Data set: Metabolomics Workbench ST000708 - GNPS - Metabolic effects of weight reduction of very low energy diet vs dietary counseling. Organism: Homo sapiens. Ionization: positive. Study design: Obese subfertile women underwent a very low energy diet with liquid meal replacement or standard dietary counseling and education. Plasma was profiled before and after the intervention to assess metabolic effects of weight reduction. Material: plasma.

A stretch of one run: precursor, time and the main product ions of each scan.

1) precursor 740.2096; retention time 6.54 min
over 25% at m/z 184.0758	557.5103	599.4866	599.5019	599.5134	625.5344	681.4817	737.5922.
5 to 25% at m/z 625.5097	681.5020.

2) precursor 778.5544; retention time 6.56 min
over 25% at m/z 579.5323	637.5154	778.5451.
5 to 25% at m/z 184.0722	593.5476	742.5774	764.5522.
up to 5% at m/z 253.2561	327.2903	354.2921	462.3319	478.3375	504.3539	589.5148	631.5038	705.4758	742.5510	743.5649	743.6213	755.4731	755.4919	755.5216	765.5589	765.5962	766.5560	766.5812	772.5829	776.0370.

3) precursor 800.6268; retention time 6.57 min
over 25% at m/z 742.5708.
5 to 25% at m/z 184.0723.

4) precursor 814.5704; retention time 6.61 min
over 25% at m/z 814.5691.
5 to 25% at m/z 755.4929	758.5667.
up to 5% at m/z 184.0721	609.5236	629.5462	631.5012	760.5878	812.0070.

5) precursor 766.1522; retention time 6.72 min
over 25% at m/z 184.0723	625.5144.
5 to 25% at m/z 339.2905	579.5274	580.5317	581.5264	581.5510	707.4882.
up to 5% at m/z 341.2943	526.3301	577.5146	625.5664	707.5232	722.5139.

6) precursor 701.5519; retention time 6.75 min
over 25% at m/z 337.2716	338.2765	364.2605	365.2631	560.5091.
5 to 25% at m/z 461.2840	683.5214.
up to 5% at m/z 266.2820	267.2887	279.2659	280.2700	314.2764	421.2945	460.2767	542.5055	559.5100.

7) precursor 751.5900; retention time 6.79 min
over 25% at m/z 361.2730	362.2768	390.2759	391.2791	610.5231.
5 to 25% at m/z 203.1782	387.2878	388.2929	484.2792	485.2850	733.5361.
up to 5% at m/z 119.0856	133.1009	204.1826	269.2264	270.2300	292.3006	293.3019	305.2826	364.2625	464.3136	465.3154	609.5218	749.1472.

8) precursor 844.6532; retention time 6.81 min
over 25% at m/z 786.5975	844.6464.
5 to 25% at m/z 184.0718.

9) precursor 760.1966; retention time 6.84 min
over 25% at m/z 184.0716	355.0662	371.1005	760.1990.
5 to 25% at m/z 223.0658	266.9979	281.0497	429.0855	445.1250.
up to 5% at m/z 185.0777	297.0807	341.0151	717.4650	717.4916	758.1497.

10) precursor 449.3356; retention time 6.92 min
over 25% at m/z 59.0629	449.3361.
up to 5% at m/z 84.0844	197.1355	350.3454	366.2148	414.2946.

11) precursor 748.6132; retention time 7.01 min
over 25% at m/z 748.6076.
5 to 25% at m/z 184.0725	607.5411.
up to 5% at m/z 185.0745	186.0761	605.5388	606.5452	705.4785	746.2284.

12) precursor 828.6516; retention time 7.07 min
over 25% at m/z 770.6017.
5 to 25% at m/z 184.0732	828.6562.
up to 5% at m/z 768.6016	768.6241.

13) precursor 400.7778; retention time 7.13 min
over 25% at m/z 309.2065.
5 to 25% at m/z 400.7760.

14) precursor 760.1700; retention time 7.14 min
over 25% at m/z 184.0709.
5 to 25% at m/z 185.0749	371.1096	429.0764	604.5400	605.5148	605.5483	741.6108.
up to 5% at m/z 124.9951	223.0589	267.0006	281.0460	742.6297	742.6893.

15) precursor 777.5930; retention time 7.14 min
over 25% at m/z 385.2730	386.2757	392.2914	393.2942	636.5388.
5 to 25% at m/z 509.2859	759.5508.
up to 5% at m/z 294.3145	295.3167	307.3011	308.3031	508.2845	635.5446.

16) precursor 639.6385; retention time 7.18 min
over 25% at m/z 88.1133	639.6362.
5 to 25% at m/z 264.2684	534.5230	552.5334.
up to 5% at m/z 282.2801	504.5119	516.5208.

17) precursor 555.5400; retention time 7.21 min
over 25% at m/z 265.2725	537.5314	555.5367.
5 to 25% at m/z 264.2686	266.2754	267.2816	519.5317	535.5255.
up to 5% at m/z 252.2693	253.2716	254.2690	254.2870	266.3025	271.2876	284.2801	413.2988	507.5416	519.4874	519.5164	535.5527	538.5375	539.0961.

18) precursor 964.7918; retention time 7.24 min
over 25% at m/z 574.5132	964.7794.
5 to 25% at m/z 413.2639.
up to 5% at m/z 421.2756	574.0699	640.6241	752.5950.

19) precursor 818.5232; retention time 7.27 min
over 25% at m/z 758.4976	759.5294.
5 to 25% at m/z 715.4548	818.5177.
up to 5% at m/z 146.9805	184.0733	281.0497	355.0695	371.0974	429.0851	432.2133	445.1134	445.1979	488.2360	613.5577	633.5941	635.5282	635.5515	677.5623	756.0861	760.5778	760.6101	775.5160	815.9644.

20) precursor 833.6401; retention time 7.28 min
over 25% at m/z 833.6488.
5 to 25% at m/z 650.5839	774.5746.
up to 5% at m/z 579.5276	648.5959	773.4758	773.5059.

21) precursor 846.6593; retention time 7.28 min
over 25% at m/z 788.6172.
5 to 25% at m/z 184.0718.
up to 5% at m/z 579.5354	650.6047	661.6021	661.6459	705.5612	705.5918	747.5508	764.5039	787.5834	788.5490	824.5534.

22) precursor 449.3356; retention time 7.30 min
over 25% at m/z 59.0630	449.3364.
up to 5% at m/z 199.0963	350.3380.

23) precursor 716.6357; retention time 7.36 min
over 25% at m/z 100.1126	339.2874	378.2742	575.5391.
5 to 25% at m/z 280.3006	313.2707	325.2719	327.2885	353.3039	364.2620	404.2955	601.5202.
up to 5% at m/z 83.0866	121.1016	135.1128	149.1313	247.2487	279.2610	293.2794	356.9745	364.2880	390.2663	392.2891	452.3068	462.2958	557.5236	601.4822	609.2581	609.2693	639.5096	656.4599	698.5479	698.5773	699.5203.

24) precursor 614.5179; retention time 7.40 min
over 25% at m/z 100.1107	252.9796	281.0147	563.3392	579.3636	579.3848.
5 to 25% at m/z 83.0923	100.1184	238.9665	267.0006	281.0048	295.0167	295.0458	309.0452	549.3246	561.3617	597.3720.
up to 5% at m/z 87.0430	224.9522	309.0824	536.5040.

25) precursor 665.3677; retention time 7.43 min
over 25% at m/z 548.5418	567.2572	605.3087	623.3255.
5 to 25% at m/z 215.1396	259.0705	264.2684	271.2056	279.1147	282.2779	335.1791	511.2083	530.5323	566.5281	566.5560	567.2297	605.4437	623.3665.
up to 5% at m/z 88.1119	159.0770	159.0885	163.1078	177.0885	193.0415	223.0494	223.0617	245.0973	315.1330	321.2307	335.1653	377.2475	417.1520	503.2926	549.2422	549.2852	630.5370.

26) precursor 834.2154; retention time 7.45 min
over 25% at m/z 355.0681	371.1003	834.2147.
5 to 25% at m/z 281.0518	341.0142	445.1152.
up to 5% at m/z 207.0304	223.0641	266.9977	267.0167	297.0857	299.0634	429.0713	429.0807	429.0912	429.1010	447.0916	447.1178	503.0984	521.1046	589.5226	651.5722	747.5862	749.4377	774.5375	774.5867	798.5024	822.5513.

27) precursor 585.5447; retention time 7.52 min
over 25% at m/z 550.4877.
5 to 25% at m/z 285.2425	286.2448	311.2578	312.2611	313.2725	314.2766	339.2887	340.2924	568.5003.
up to 5% at m/z 549.4911.

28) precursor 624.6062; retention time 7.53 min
over 25% at m/z 59.0613	326.2683	338.2827	353.2740	365.2809	547.4711	589.4979	589.5248	607.4153	607.5701.
5 to 25% at m/z 88.1150	264.2747	381.2940	548.5400.

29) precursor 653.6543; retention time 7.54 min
over 25% at m/z 88.1134	653.6476.
5 to 25% at m/z 59.0588	311.2941	548.5334.

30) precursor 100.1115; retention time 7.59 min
over 25% at m/z 55.0569	83.0864	100.1142.
5 to 25% at m/z 58.0683.
up to 5% at m/z 53.0410	59.0517	81.0710.

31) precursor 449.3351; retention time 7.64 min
over 25% at m/z 59.0617	449.3344.
5 to 25% at m/z 350.3392.

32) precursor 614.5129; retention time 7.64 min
over 25% at m/z 100.1138	339.3126	359.0612	579.5194	614.5052.
5 to 25% at m/z 83.0868	266.9966	267.0161	314.2744	315.2798	338.2760	341.2666	356.0720	357.0795	419.0266	563.3384.
up to 5% at m/z 313.2406	338.2955.

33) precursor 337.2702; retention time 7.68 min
over 25% at m/z 216.9506	337.2711.
5 to 25% at m/z 57.0385	93.0625	256.9619.
up to 5% at m/z 81.0693	81.0782.

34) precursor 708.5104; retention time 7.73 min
over 25% at m/z 663.4464	708.5034.
5 to 25% at m/z 88.1126	334.1696	495.2653	551.3221	607.3863.
up to 5% at m/z 89.1148	195.1011	439.2147	593.5381	607.4224	642.5028	663.4720	667.2216.

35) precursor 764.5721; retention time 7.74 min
over 25% at m/z 764.5679.
5 to 25% at m/z 102.1277	579.5306.
up to 5% at m/z 184.0708	413.2649	607.3829	663.4443	665.4538.

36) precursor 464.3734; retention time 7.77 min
over 25% at m/z 74.0974	431.0871	447.1180	464.3709.
5 to 25% at m/z 88.1144	223.0707	343.0153	447.3636.

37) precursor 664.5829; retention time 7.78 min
over 25% at m/z 552.3250	608.3987	629.5358	664.5781.
5 to 25% at m/z 177.0909	237.1093	489.3791	489.3963	490.4061	495.2567	495.2777	496.2529	496.2737	551.3309	565.5424	565.5728	573.4475	577.4028	647.5757.
up to 5% at m/z 161.0977	165.0533	195.1017	219.0981	237.1470	328.0857	439.1946	440.1950	490.3887	495.7556	529.4677	563.4130	607.3713	607.3887	646.5471	647.4159	647.5319.

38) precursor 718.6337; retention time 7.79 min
over 25% at m/z 100.1133	603.5383	718.6249.
5 to 25% at m/z 406.3117	658.4688.
up to 5% at m/z 83.0873	88.1144	265.2608	313.2668	313.2793	319.1805	319.2077	320.1902	321.2068	322.2169	375.2265	378.2709	392.2981	577.5521	611.2769	657.4689	658.4907.

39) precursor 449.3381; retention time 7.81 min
over 25% at m/z 59.0633	449.3395.
up to 5% at m/z 59.0846	213.9975.

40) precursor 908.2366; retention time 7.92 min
over 25% at m/z 908.2363.
5 to 25% at m/z 341.0175	355.0684	371.0999	429.0876	445.1176	823.6663.
up to 5% at m/z 207.0314	223.0635	250.9638	266.9951	281.0497	281.0744	297.0823	369.9076	503.1026	519.1462	519.1628	521.1158	640.5992	764.5775	764.5958	821.4094	846.6747.
